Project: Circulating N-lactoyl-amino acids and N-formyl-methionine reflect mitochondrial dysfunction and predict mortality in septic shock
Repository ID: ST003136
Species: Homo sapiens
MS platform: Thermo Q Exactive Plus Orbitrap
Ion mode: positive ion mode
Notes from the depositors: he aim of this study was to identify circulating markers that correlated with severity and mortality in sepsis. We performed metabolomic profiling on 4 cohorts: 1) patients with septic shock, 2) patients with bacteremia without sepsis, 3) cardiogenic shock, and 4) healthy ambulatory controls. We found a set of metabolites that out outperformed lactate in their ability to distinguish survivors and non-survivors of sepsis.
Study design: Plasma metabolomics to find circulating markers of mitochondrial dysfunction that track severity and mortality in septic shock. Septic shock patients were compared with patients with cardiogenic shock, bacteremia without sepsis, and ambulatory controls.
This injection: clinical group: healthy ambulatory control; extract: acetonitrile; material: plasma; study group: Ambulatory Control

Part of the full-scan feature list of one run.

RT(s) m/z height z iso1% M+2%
91 84.395 4.4e6 1 12 -
91 89.616 3.0e6 - - -
91 796.584 2.9e6 1 51 28
91 87.285 1.9e6 - - -
91 750.543 1.5e6 1 42 -
91 90.176 1.4e6 - - -
91 89.728 1.3e6 - - -
93 784.583 8.2e7 1 45 -
93 84.283 1.8e7 1 1 -
93 756.553 1.3e7 1 44 -
93 87.174 3.8e6 - - -
93 742.574 3.7e6 1 54 -
93 90.064 3.0e6 - - -
93 89.840 2.1e6 - - -
93 86.726 1.6e6 - - -
93 754.538 1.6e6 1 47 -
93 768.553 1.4e6 1 53 -
93 84.506 1.3e6 - - -
94 758.570 2.8e8 1 46 28
94 786.600 8.4e7 1 48 16
94 84.395 8.5e6 1 6 -
94 86.950 5.8e6 - - -
94 772.584 5.4e6 1 43 22
94 87.398 5.2e6 - - -
94 730.538 3.9e6 1 46 -
94 744.589 3.1e6 1 49 -
94 744.553 2.9e6 1 41 -
95 84.284 1.8e7 - - -
95 732.553 4.3e6 1 52 -
95 84.507 2.9e6 - - -
95 734.569 2.9e6 1 42 -
95 87.509 2.4e6 - - -
95 84.619 1.5e6 - - -
95 746.604 1.2e6 1 43 14
95 130.065 1.2e6 - - -
97 321.133 5.6e7 1 20 2
97 703.574 2.5e7 1 44 10
97 338.160 1.8e7 1 18 -
97 403.361 1.8e7 - - -
97 303.123 1.6e7 1 18 2
97 701.559 1.5e7 1 42 -
97 424.342 6.6e6 1 29 -
97 84.395 4.9e6 - - -
97 675.543 4.8e6 1 48 -
97 729.590 4.6e6 - - -
97 366.191 4.4e6 - - -
97 811.665 2.8e6 1 46 -
97 343.115 2.3e6 1 20 -
97 114.091 2.1e6 1 7 -
97 689.559 1.8e6 - - -
97 731.605 1.5e6 1 46 -
98 381.367 2.4e7 1 21 -
98 84.395 2.7e6 - - -
100 480.345 5.6e6 1 25 -
100 370.295 3.8e6 1 25 -
100 358.295 3.0e6 1 21 -
100 570.356 2.7e6 1 39 -
100 583.255 2.3e6 1 34 -
100 299.139 2.0e6 1 15 -
100 550.387 1.7e6 1 31 -
100 469.270 1.4e6 1 24 -
101 524.371 1.1e8 1 29 5
101 546.356 8.0e6 1 31 -
101 568.339 6.9e6 1 34 -
101 548.371 1.6e6 1 29 -
102 522.356 1.0e8 1 30 -
102 544.340 4.7e7 1 33 -
102 510.355 7.9e6 1 30 5
102 184.073 2.8e6 1 7 -
102 368.279 2.8e6 1 22 -
102 356.279 1.5e6 1 21 -
103 496.340 4.1e8 1 26 5
103 520.340 2.4e8 1 29 -
103 542.323 8.0e6 1 33 -
103 508.376 2.2e6 1 23 -
103 526.292 2.2e6 1 30 -
103 344.279 1.8e6 - - -
103 578.392 1.6e6 1 29 -
104 518.323 6.6e6 1 27 -
104 991.672 4.4e6 1 50 15
104 502.292 3.4e6 1 28 -
104 554.393 2.7e6 1 33 6
104 342.264 1.9e6 - - -
105 100.076 1.3e7 - - -
105 494.324 1.0e7 1 25 -
105 482.324 5.7e6 1 24 4
105 482.360 3.5e6 1 32 -
105 480.309 2.9e6 1 26 -
107 478.293 3.8e6 1 27 -
108 177.102 6.5e6 1 11 -
108 366.191 2.2e6 1 19 -
108 454.292 1.5e6 1 24 -
108 343.115 1.2e6 1 20 -
109 403.361 4.5e6 1 23 3
109 468.308 4.4e6 1 25 4
109 424.342 1.7e6 1 27 -
109 74.096 1.3e6 - - -
109 426.358 1.3e6 - - -
109 675.543 1.2e6 1 38 7
110 100.076 6.4e7 1 0 -
110 101.079 3.5e6 1 3 -
111 381.367 5.9e6 1 20 2
117 123.055 7.3e6 1 6 -
125 185.128 1.5e7 1 10 -
125 118.086 1.4e6 - - -
127 153.066 3.2e6 - - -
128 212.118 1.4e6 1 15 -
128 74.096 1.2e6 - - -
133 153.066 1.2e7 1 8 1
140 520.340 7.5e7 1 29 -
140 542.322 4.2e6 1 36 -
140 578.392 1.4e6 1 30 -
141 496.340 1.4e8 1 26 4
141 316.248 3.9e6 - - -
141 494.324 3.6e6 1 27 -
141 554.392 2.5e6 1 31 6
141 482.324 2.0e6 1 29 5
141 991.672 1.4e6 1 61 18
142 518.322 6.1e6 1 28 -
142 482.360 1.3e6 - - -
142 502.292 1.2e6 1 28 -
146 468.308 2.6e6 - - -
146 534.295 1.3e6 1 27 7
147 314.232 5.6e6 1 18 -
147 478.293 2.1e6 1 26 -
156 121.072 1.7e6 1 2 -
158 172.040 1.3e6 1 5 5
165 74.097 1.3e6 - - -
172 291.236 1.6e7 1 16 1
172 288.217 3.1e6 1 15 1
172 310.201 2.3e6 1 18 2
172 171.149 1.4e6 - - -
173 74.096 1.4e6 - - -
175 171.149 1.9e6 1 9 -
187 159.028 8.6e6 1 5 -
187 175.002 1.8e6 1 5 7
187 305.197 1.7e6 1 16 -
187 295.066 1.2e6 1 10 -
189 247.144 4.2e7 1 15 1
189 137.046 4.2e7 1 5 1
189 286.201 1.4e7 1 15 1
190 250.105 1.0e7 1 10 -
190 113.035 6.3e6 - - -
190 188.071 5.2e6 1 10 -
190 136.048 2.3e6 1 11 84
190 245.077 1.3e6 - - -
193 114.062 6.1e6 - - -
193 136.048 4.8e6 - - -
194 249.107 1.8e6 1 8 53
194 332.243 1.7e6 1 26 -
196 227.125 1.5e8 1 9 -
196 228.122 3.0e6 1 4 -
196 100.076 1.9e6 1 9 -
196 172.119 1.4e6 - - -
196 74.096 1.2e6 1 8 -
197 114.066 1.1e9 1 0 -
197 115.070 4.8e7 1 2 -
197 115.063 1.2e7 1 5 -
200 114.080 1.4e6 - - -
202 166.072 2.7e6 1 7 -
207 100.112 2.5e6 1 7 -
207 260.186 1.7e6 1 15 -
208 116.107 4.1e6 1 7 -
213 181.053 3.0e6 1 6 5
213 150.113 1.7e6 1 6 -
219 336.184 1.3e7 1 19 31
219 168.596 3.1e6 1 2 -
219 464.192 1.5e6 1 26 -
221 265.118 7.3e6 1 14 1
221 713.067 5.3e6 1 11 79
221 711.070 4.5e6 1 12 -
221 338.050 3.5e6 - - -
221 340.047 2.8e6 - - -
221 717.061 2.4e6 1 7 41
221 709.073 2.2e6 1 10 -
221 446.054 1.9e6 - - -
221 336.053 1.8e6 - - -
221 444.057 1.7e6 - - -
221 448.051 1.2e6 - - -
221 342.044 1.2e6 - - -
223 304.212 3.5e6 1 16 1
223 74.096 1.7e6 - - -
225 169.061 1.0e7 1 8 -
225 240.102 1.6e6 1 14 -
226 130.061 2.4e6 1 5 -
227 121.028 1.3e6 1 8 -
228 255.227 4.5e7 1 12 1
228 246.170 6.9e6 1 12 1
231 146.027 9.0e6 1 5 4
235 162.076 3.6e6 1 6 -
235 220.129 1.3e6 1 8 -
236 224.128 1.2e6 1 13 -
242 118.123 3.8e6 1 7 -
242 244.154 1.5e6 1 14 -
243 350.163 8.6e6 1 18 30
243 249.061 5.7e6 1 13 -
243 132.081 1.7e6 1 9 -
245 205.097 1.8e8 1 12 -
245 188.071 1.1e8 1 12 -
245 227.079 2.9e7 1 12 1
